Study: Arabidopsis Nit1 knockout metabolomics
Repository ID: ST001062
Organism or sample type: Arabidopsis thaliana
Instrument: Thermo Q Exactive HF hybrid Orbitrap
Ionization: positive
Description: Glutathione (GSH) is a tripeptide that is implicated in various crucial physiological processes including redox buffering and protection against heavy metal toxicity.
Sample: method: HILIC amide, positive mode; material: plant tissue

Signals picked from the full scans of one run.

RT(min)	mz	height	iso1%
2.70	139.9148	1.3e6	-
2.70	202.1077	1.3e6	-
2.70	183.0655	1.3e6	-
2.70	181.0861	1.3e6	-
2.70	239.1282	1.1e6	14
2.70	221.1176	1.0e6	16
2.71	114.0551	2.4e6	-
2.71	88.1122	2.2e6	-
2.71	266.1602	2.0e6	-
2.71	152.1072	1.2e6	-
2.72	188.1185	1.8e6	-
2.73	369.1186	6.9e6	18
2.73	352.1509	6.8e6	18
2.73	418.2077	6.7e6	-
2.73	80.1342	2.8e6	-
2.73	132.0657	2.6e6	7
2.73	173.0712	1.3e6	-
2.73	200.0590	1.1e6	-
2.74	111.0918	1.4e6	-
2.75	131.0639	4.2e6	-
2.75	102.1279	2.2e6	-
2.75	141.0005	1.8e6	-
2.76	88.1122	4.0e6	6
2.77	192.0505	3.5e6	-
2.77	457.2340	1.6e6	33
2.77	419.2113	1.3e6	15
2.77	356.0633	1.3e6	-
2.77	92.0370	1.3e6	-
2.78	118.1228	3.4e6	7
2.79	144.9823	5.5e6	-
2.79	282.1551	2.2e6	-
2.79	364.0879	1.7e6	14
2.80	280.1031	3.1e6	-
2.80	245.0661	1.4e6	-
2.80	114.1279	1.3e6	-
2.80	132.1384	4.8e6	7
2.80	795.2323	2.0e6	-
2.81	109.0762	1.8e6	-
2.82	204.1135	3.6e6	14
2.83	225.1389	1.1e6	-
2.83	209.1288	1.1e6	-
2.83	161.1108	2.4e6	-
2.84	100.0758	7.3e6	-
2.85	248.1399	1.1e6	-
2.86	175.0392	8.0e6	11
2.86	386.1212	5.7e6	-
2.86	409.1110	5.7e6	21
2.86	147.0442	5.0e6	9
2.86	432.1870	4.6e6	24
2.86	310.1500	3.9e6	-
2.86	91.0544	2.5e6	-
2.86	181.0860	2.4e6	-
2.86	568.2395	2.4e6	29
2.86	356.1710	2.2e6	16
2.86	205.0863	1.6e6	-
2.86	401.1600	1.5e6	-
2.86	199.0965	1.4e6	-
2.86	163.0755	1.4e6	-
2.86	298.1865	1.3e6	-
2.86	97.0286	1.3e6	-
2.86	192.0421	1.2e6	-
2.86	193.0497	1.1e6	-
2.86	366.2124	1.1e6	-
2.86	119.0493	2.3e6	7
2.86	142.0977	2.2e6	-
2.86	790.2770	1.4e6	42
2.87	111.0918	4.1e6	12
2.88	124.0871	1.4e6	-
2.89	81.0336	4.0e6	-
2.89	130.1228	3.8e6	-
2.89	219.1128	1.1e6	-
2.90	95.0856	1.5e6	-
2.91	406.2441	7.1e6	20
2.91	538.2289	3.9e6	30
2.91	227.1642	2.8e6	14
2.92	191.1432	5.3e6	13
2.92	135.1169	4.3e6	-
2.92	200.0920	3.7e6	13
2.92	265.1074	2.6e6	-
2.92	129.1023	2.4e6	-
2.92	371.2068	2.1e6	23
2.92	221.0480	1.8e6	-
2.92	190.1076	1.7e6	-
2.92	182.0814	1.2e6	-
2.92	92.0370	1.1e6	-
2.94	279.1272	5.2e6	-
2.94	194.1178	2.5e6	-
2.94	118.1228	1.9e6	-
2.94	299.0531	1.7e6	-
2.94	195.0654	1.4e6	-
2.94	185.1175	1.2e6	-
2.94	133.1013	1.1e6	-
2.96	81.0336	4.2e6	-
2.96	476.2286	1.4e6	30
2.98	113.0598	4.1e6	-
2.98	151.0755	2.6e6	10
2.98	113.0347	2.1e6	-
2.98	107.0857	2.1e6	-
2.98	121.1014	2.0e6	10
2.98	409.1839	1.9e6	16
2.98	101.1075	1.6e6	-
2.98	151.1483	1.2e6	-
2.98	105.0700	1.2e6	-
3.00	425.1577	6.2e6	23
3.00	123.0806	5.7e6	-
3.00	119.0857	4.6e6	11
3.00	179.1433	4.5e6	12
3.00	95.0605	4.3e6	-
3.00	432.2597	3.4e6	25
3.00	88.0758	3.1e6	-
3.00	165.1276	3.0e6	13
3.00	369.1914	1.6e6	18
3.03	204.1136	9.0e6	11
3.03	563.2971	3.6e6	29
3.03	119.0857	3.4e6	-
3.03	197.1175	1.7e6	-
3.03	782.5696	1.6e6	56
3.03	445.2551	1.4e6	29
3.03	99.0806	1.2e6	-
3.03	346.0774	1.2e6	-
3.03	124.0871	2.1e6	-
3.03	192.0692	2.1e6	-
3.03	141.0408	2.0e6	-
3.03	780.5542	1.9e6	43
3.03	97.0762	1.9e6	-
3.03	296.1708	1.9e6	15
3.03	114.0552	1.5e6	-
3.03	381.1145	1.4e6	-
3.03	143.0817	1.3e6	-
3.03	145.0525	1.3e6	-
3.03	175.1484	1.1e6	-
3.03	114.0915	1.1e6	-
3.03	758.5698	1.1e6	32
3.03	117.0574	1.1e6	-
3.04	328.1970	2.0e6	-
3.04	139.9149	1.5e6	-
3.04	180.1021	3.0e6	-
3.04	128.1071	1.4e6	-
3.04	148.1142	1.4e6	-
3.04	241.1436	1.1e6	-
3.07	102.8211	5.4e6	-
3.07	105.4164	5.2e6	-
3.07	279.2592	3.2e6	-
3.07	103.8148	3.0e6	-
3.07	104.4005	2.8e6	-
3.07	602.3939	2.5e6	-
3.07	67.5491	2.3e6	-
3.07	67.5502	1.5e6	-
3.08	103.8164	4.0e6	-
3.08	104.3989	3.9e6	-
3.08	103.2205	1.4e6	-
3.08	105.4173	4.8e6	-
3.09	108.1321	1.6e6	-
3.09	106.1076	1.2e6	-
3.10	102.8223	3.3e6	-
3.11	104.0884	6.2e6	-
3.12	104.1268	7.9e6	-
3.13	133.0796	2.2e6	-
3.13	241.1435	1.5e6	-
3.13	92.0370	1.1e6	-
3.14	88.0758	3.3e6	-
3.14	141.0005	2.1e6	-
3.14	120.0844	1.8e6	-
3.15	100.0758	7.7e6	-
3.15	180.0868	3.9e6	-
3.15	124.0870	1.1e6	-
3.15	310.1500	2.8e6	16
3.15	268.2639	1.9e6	-
3.15	442.1713	1.1e6	-
3.16	85.0285	3.7e6	8
3.17	286.2744	7.3e6	19
3.17	86.0965	4.3e6	-
3.17	163.0603	2.7e6	-
3.18	145.0497	4.8e6	8
3.18	95.0857	3.4e6	-
3.18	193.0862	2.1e6	-
3.18	208.1368	2.0e6	-
3.18	144.1133	1.6e6	-
3.18	123.0806	1.5e6	-
3.18	224.0769	1.4e6	-
3.18	284.1132	1.3e6	-
3.18	369.1912	1.3e6	-
3.18	119.0857	1.2e6	-
3.18	209.1397	1.2e6	-
3.19	780.5540	2.8e6	-
3.19	127.0391	2.3e6	-
3.19	163.0755	1.8e6	-
3.19	99.0918	3.8e6	-
3.19	210.0974	2.3e6	-
3.19	778.5389	2.0e6	48
3.19	242.0872	1.9e6	-
3.20	369.1186	8.0e6	17
3.20	175.0603	7.4e6	9
3.20	196.0642	2.7e6	-
3.20	373.1287	2.6e6	23
3.20	758.5696	2.3e6	44
3.20	165.1276	1.5e6	11
3.20	426.1764	1.5e6	-
3.20	456.1868	1.0e6	-
3.21	354.0680	7.7e6	13
